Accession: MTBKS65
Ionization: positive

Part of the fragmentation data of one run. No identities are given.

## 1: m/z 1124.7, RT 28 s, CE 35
above 30% of base peak: 1065.6 1066.6. 5-30%: 994.6 995.6 1105.8 1106.7. below 5%: 1038.7 1096.7.

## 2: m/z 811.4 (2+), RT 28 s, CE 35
above 30% of base peak: 680.3 736.7 737.5. 5-30%: 666.4 722.9 788.4 794.0 1066.5 1164.5 1165.6 1222.7. below 5%: 722.3 994.7 995.5 1065.3 1166.7 1221.6.

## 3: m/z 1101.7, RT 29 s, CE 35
above 30% of base peak: 665.2. 5-30%: 339.2 485.3 486.2 607.4 647.2 891.5 892.4 970.4 1043.5 1083.5. below 5%: 372.2 504.4 514.3 632.2.

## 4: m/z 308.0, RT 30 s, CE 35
above 30% of base peak: 244.0 266.0 280.1. 5-30%: 175.1 202.1 208.1 209.1 245.1.

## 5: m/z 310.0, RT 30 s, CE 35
above 30% of base peak: 246.1 267.9 282.1. 5-30%: 202.1 204.1 208.0 209.0 244.0 245.2 247.2. below 5%: 177.1 180.1.

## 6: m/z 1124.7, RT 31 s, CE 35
above 30% of base peak: 1066.6. 5-30%: 995.6 1065.6 1105.8 1106.7. below 5%: 1038.8 1096.6.

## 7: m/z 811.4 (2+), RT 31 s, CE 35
above 30% of base peak: 680.1 736.7. 5-30%: 666.2 681.0 722.5 723.2 737.5 788.2 789.0 793.3 794.0 1065.5 1066.5 1164.6 1165.6 1222.7. below 5%: 727.7 801.7 994.5 995.6 1166.6 1221.6.

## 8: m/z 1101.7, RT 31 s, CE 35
above 30% of base peak: 665.2 1083.5. 5-30%: 339.2 485.3 486.3 607.3 647.3 891.3 892.3 1043.4. below 5%: 504.2 598.4 745.2 970.5 988.6 1073.5.

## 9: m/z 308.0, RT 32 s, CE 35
above 30% of base peak: 244.1 265.9 280.0. 5-30%: 175.0 202.0 208.1 209.2 245.1. below 5%: 180.1 223.0 238.0.

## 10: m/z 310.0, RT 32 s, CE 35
above 30% of base peak: 246.1 268.0 282.0. 5-30%: 202.1 204.0 209.2 244.1 245.0 247.0. below 5%: 177.0 208.1 240.0.

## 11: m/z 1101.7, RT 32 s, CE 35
above 30% of base peak: 665.3. 5-30%: 339.3 485.3 486.3 607.3 647.3 891.4 892.4 1043.4 1083.5. below 5%: 504.3 632.3 745.2 970.5 988.5.

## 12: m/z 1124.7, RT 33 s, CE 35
above 30% of base peak: 1065.7 1066.6. 5-30%: 995.6 1105.8 1106.7. below 5%: 994.6.

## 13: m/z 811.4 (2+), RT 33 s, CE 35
above 30% of base peak: 680.5 736.6. 5-30%: 666.1 679.8 722.6 737.4 787.8 788.5 793.2 801.8 1065.4 1164.6 1165.5 1221.7. below 5%: 727.7 794.0 994.4 1066.5 1166.6 1222.6.

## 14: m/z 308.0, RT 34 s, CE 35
above 30% of base peak: 244.0 266.0 280.1. 5-30%: 175.0 202.1 208.1 209.1 245.1. below 5%: 180.2.

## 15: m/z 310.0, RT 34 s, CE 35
above 30% of base peak: 246.0 267.9 282.0. 5-30%: 177.1 202.1 203.9 209.1 244.0 245.2 247.0. below 5%: 208.2 210.3.

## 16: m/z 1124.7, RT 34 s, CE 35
above 30% of base peak: 1065.6 1066.6. 5-30%: 994.6 995.6 1105.7 1106.7. below 5%: 1037.7 1038.7 1095.6 1096.7.

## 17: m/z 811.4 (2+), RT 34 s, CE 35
above 30% of base peak: 680.3 736.7 737.5. 5-30%: 666.3 681.0 722.9 723.6 788.5 793.7 794.5 802.1 1164.6 1165.6 1166.6 1222.6. below 5%: 727.8 728.5 1065.4 1066.5 1221.6 1223.6 1359.6.

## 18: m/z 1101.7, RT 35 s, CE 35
above 30% of base peak: 647.3 665.3. 5-30%: 339.2 485.3 486.2 504.2 607.3 891.3 892.3 970.4 1043.4 1083.6. below 5%: 372.3 391.2 598.4 632.3 745.3 988.4.

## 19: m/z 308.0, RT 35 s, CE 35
above 30% of base peak: 244.1 266.0 280.0. 5-30%: 175.1 202.0 208.1 209.1 245.1. below 5%: 238.0.

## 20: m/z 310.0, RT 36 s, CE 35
above 30% of base peak: 246.0 267.9 282.0. 5-30%: 202.1 204.1 208.2 209.1 244.0 247.1. below 5%: 177.0.

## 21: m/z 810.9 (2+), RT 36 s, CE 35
above 30% of base peak: 680.0 736.4 737.0. 5-30%: 665.8 666.4 681.1 722.7 728.1 788.1 793.4 994.5 1065.5 1066.5 1164.5 1165.6 1221.6 1222.5. below 5%: 439.2 801.7.

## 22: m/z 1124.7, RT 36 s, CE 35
above 30% of base peak: 1065.7 1066.6. 5-30%: 994.6 995.6 1105.7 1106.7. below 5%: 1037.7 1038.7 1095.7 1096.8.

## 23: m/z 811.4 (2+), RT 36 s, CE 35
above 30% of base peak: 680.2 736.3 737.0. 5-30%: 666.3 681.0 723.0 728.2 738.0 788.3 789.1 793.6 1065.5 1066.5 1164.6 1165.5 1166.6 1222.6. below 5%: 801.9 994.4 995.5 1067.5 1221.6.

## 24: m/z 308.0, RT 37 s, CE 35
above 30% of base peak: 244.1 265.9 280.0. 5-30%: 175.1 202.0 208.1 209.2 245.1. below 5%: 180.1 238.0.

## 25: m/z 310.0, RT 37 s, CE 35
above 30% of base peak: 246.1 267.9 282.0. 5-30%: 177.1 202.1 203.9 208.1 209.1 244.0 245.2 247.2. below 5%: 210.1 211.1.

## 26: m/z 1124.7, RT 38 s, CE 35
above 30% of base peak: 1065.7 1066.6. 5-30%: 994.6 995.6 1105.6 1106.6. below 5%: 1037.7 1038.7 1096.7.

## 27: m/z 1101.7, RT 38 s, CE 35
above 30% of base peak: 665.3. 5-30%: 339.2 485.4 486.4 607.3 647.3 891.4 892.4 970.5 1043.4 1083.6. below 5%: 504.3 1073.5.

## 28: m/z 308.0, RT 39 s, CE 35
above 30% of base peak: 244.0 265.9 280.0. 5-30%: 175.0 202.1 208.1 209.1 245.1. below 5%: 180.1.

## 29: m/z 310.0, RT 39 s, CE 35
above 30% of base peak: 246.1 268.0 282.1. 5-30%: 176.9 202.1 204.0 209.2 244.1 245.2 247.1. below 5%: 208.2 210.1.

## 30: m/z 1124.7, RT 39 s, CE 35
above 30% of base peak: 1065.6 1066.6. 5-30%: 995.7 1105.7 1106.6. below 5%: 994.6 1038.6.

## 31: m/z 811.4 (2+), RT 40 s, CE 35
above 30% of base peak: 680.1 736.6. 5-30%: 665.7 666.4 681.0 722.7 737.4 788.0 788.7 793.2 1065.6 1164.5 1165.5 1221.5 1222.6. below 5%: 723.5 727.8 794.2 801.7 994.4 1066.5 1166.5.

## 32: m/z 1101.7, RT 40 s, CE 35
above 30% of base peak: 665.2. 5-30%: 485.2 486.3 504.3 607.3 647.3 891.4 892.2 970.3 1043.4 1083.5. below 5%: 339.2 745.3 988.5 1073.4.

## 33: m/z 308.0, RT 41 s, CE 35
above 30% of base peak: 244.0 266.0 280.0. 5-30%: 175.1 202.1 208.2 209.1 245.1. below 5%: 180.1 223.0.

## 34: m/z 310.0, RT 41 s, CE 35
above 30% of base peak: 245.9 267.9 282.0. 5-30%: 177.0 202.1 203.9 208.3 244.0 247.1. below 5%: 180.1 209.1 210.2.

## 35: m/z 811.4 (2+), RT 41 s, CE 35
above 30% of base peak: 680.1 736.6 737.5. 5-30%: 666.0 667.0 680.9 722.7 788.1 788.9 794.0 802.0 1065.4 1066.5 1164.5 1165.6 1166.7 1221.5 1222.6. below 5%: 308.2 727.7 793.1 994.4.

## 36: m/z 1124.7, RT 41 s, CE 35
above 30% of base peak: 1065.6 1066.6. 5-30%: 995.6 1105.8 1106.6. below 5%: 994.6 1038.7 1096.6.

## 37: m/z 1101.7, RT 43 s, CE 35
above 30% of base peak: 665.2. 5-30%: 485.3 486.3 607.3 647.4 745.3 891.4 1043.4 1083.5. below 5%: 339.2 504.3 637.4 859.4 970.2 988.3.

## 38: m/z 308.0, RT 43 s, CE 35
above 30% of base peak: 244.0 265.9 280.0. 5-30%: 175.0 202.0 208.1 209.1 245.1.

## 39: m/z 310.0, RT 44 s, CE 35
above 30% of base peak: 244.0 246.0 267.9 282.0. 5-30%: 177.0 202.0 203.9 208.3 245.1 247.2 281.3. below 5%: 175.1 209.2.

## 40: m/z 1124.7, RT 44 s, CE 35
above 30% of base peak: 1065.6 1066.6. 5-30%: 994.5 995.6 1105.6 1106.6. below 5%: 1038.6 1096.5.

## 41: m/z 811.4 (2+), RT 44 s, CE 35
above 30% of base peak: 680.1 736.6. 5-30%: 665.9 666.5 680.9 723.1 737.4 788.1 793.3 801.8 1065.5 1066.5 1164.5 1165.6 1221.7. below 5%: 722.3 727.7 788.9 794.0 994.6 1222.6.

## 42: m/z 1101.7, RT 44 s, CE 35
above 30% of base peak: 665.2 1083.7. 5-30%: 485.3 486.3 607.3 647.3 892.5 1043.5. below 5%: 339.1 391.3 504.2 514.1 598.4 891.4 970.4 988.4.

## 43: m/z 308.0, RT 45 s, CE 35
above 30% of base peak: 244.0 265.9 280.0. 5-30%: 175.0 202.0 208.1 209.1 245.1. below 5%: 238.1.

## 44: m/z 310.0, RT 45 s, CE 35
above 30% of base peak: 246.1 267.9 282.0. 5-30%: 202.1 204.1 209.2 244.1 245.2 247.2. below 5%: 177.1 208.0 211.3 240.0.

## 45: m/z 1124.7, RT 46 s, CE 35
above 30% of base peak: 1065.6 1066.6. 5-30%: 994.6 995.7 1105.7 1106.6. below 5%: 1037.7 1038.7 1095.7 1096.6.

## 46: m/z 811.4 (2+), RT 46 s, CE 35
above 30% of base peak: 680.1 736.3 737.0. 5-30%: 666.1 667.0 681.0 722.6 723.5 727.9 788.1 789.0 793.4 801.7 1065.4 1066.5 1164.5 1165.5 1166.5 1221.6 1222.6. below 5%: 456.2 994.5.

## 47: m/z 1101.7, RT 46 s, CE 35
above 30% of base peak: 665.3. 5-30%: 339.1 485.3 486.3 607.2 647.3 892.4 1043.4 1083.5. below 5%: 504.3 745.6 891.4 970.5 988.3.

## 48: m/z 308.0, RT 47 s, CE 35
above 30% of base peak: 244.0 266.0 280.0. 5-30%: 175.1 202.0 208.1 209.1 245.1. below 5%: 180.1 238.1.

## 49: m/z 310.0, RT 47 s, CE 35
above 30% of base peak: 244.1 246.1 267.9 282.1. 5-30%: 177.0 202.0 204.0 208.1 209.1 245.2 247.1. below 5%: 175.1 211.1.

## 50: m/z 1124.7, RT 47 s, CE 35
above 30% of base peak: 1065.6 1066.6. 5-30%: 994.7 995.6 1105.7 1106.6. below 5%: 1038.7 1096.6.

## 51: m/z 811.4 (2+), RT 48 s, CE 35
above 30% of base peak: 680.2 736.8. 5-30%: 666.2 680.9 723.0 737.4 788.5 793.3 793.9 1065.5 1066.5 1164.5 1165.5 1222.5. below 5%: 308.3 738.1 780.2 801.8 995.4 1166.7 1221.6.

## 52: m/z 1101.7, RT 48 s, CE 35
above 30% of base peak: 647.4 665.3. 5-30%: 485.2 486.2 607.3 892.4 1043.4 1083.6. below 5%: 339.2 504.4 632.3 745.3 891.4 988.3.

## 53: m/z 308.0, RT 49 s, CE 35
above 30% of base peak: 244.0 266.0 280.0. 5-30%: 175.1 202.0 208.1 209.2 245.1.

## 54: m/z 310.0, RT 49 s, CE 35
above 30% of base peak: 246.0 268.0 282.1. 5-30%: 177.0 202.0 204.1 209.0 244.0 247.1. below 5%: 175.1 180.1 208.1 211.1.

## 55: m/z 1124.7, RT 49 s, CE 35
above 30% of base peak: 1065.7 1066.6. 5-30%: 995.6 1105.7 1106.7. below 5%: 994.6 1038.6 1096.8.

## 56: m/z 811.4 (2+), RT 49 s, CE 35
above 30% of base peak: 680.4 736.8 737.5. 5-30%: 666.3 722.8 728.4 788.5 793.7 1066.5 1164.5 1165.5 1166.4 1221.6 1222.7. below 5%: 308.3 667.0 723.6 801.8 802.6 995.5 1065.4 1223.7.

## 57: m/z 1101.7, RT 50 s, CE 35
above 30% of base peak: 665.3. 5-30%: 339.2 485.2 486.3 607.3 647.3 891.5 970.5 1043.4 1083.6. below 5%: 504.3 514.3 632.4 892.4 988.6 1073.4.

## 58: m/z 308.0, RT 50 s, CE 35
above 30% of base peak: 244.1 266.0 280.0. 5-30%: 175.1 202.1 208.1 209.2 245.2. below 5%: 237.9.

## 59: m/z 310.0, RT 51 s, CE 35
above 30% of base peak: 246.1 267.9 282.0. 5-30%: 202.0 204.0 209.2 244.1 245.1 247.1. below 5%: 177.1 208.2.

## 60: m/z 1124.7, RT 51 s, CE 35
above 30% of base peak: 1065.7 1066.6. 5-30%: 995.7 1105.7 1106.6. below 5%: 994.6 1038.7 1096.7.

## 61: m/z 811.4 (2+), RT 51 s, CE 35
above 30% of base peak: 680.2 736.7. 5-30%: 665.9 666.6 681.0 722.7 737.5 788.2 789.0 793.2 1066.5 1164.6 1165.6 1222.6. below 5%: 723.5 727.8 728.5 794.0 801.9 1065.5 1166.6 1221.6.

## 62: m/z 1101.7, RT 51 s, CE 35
above 30% of base peak: 665.3 1083.6. 5-30%: 485.2 486.2 504.2 607.2 632.3 647.3 891.5 892.4 1043.5. below 5%: 339.3 745.5 834.4 859.5 873.8 970.5 1073.5.

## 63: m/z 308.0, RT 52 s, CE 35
above 30% of base peak: 244.0 265.9 280.0. 5-30%: 175.0 202.0 208.2 209.2 245.2.
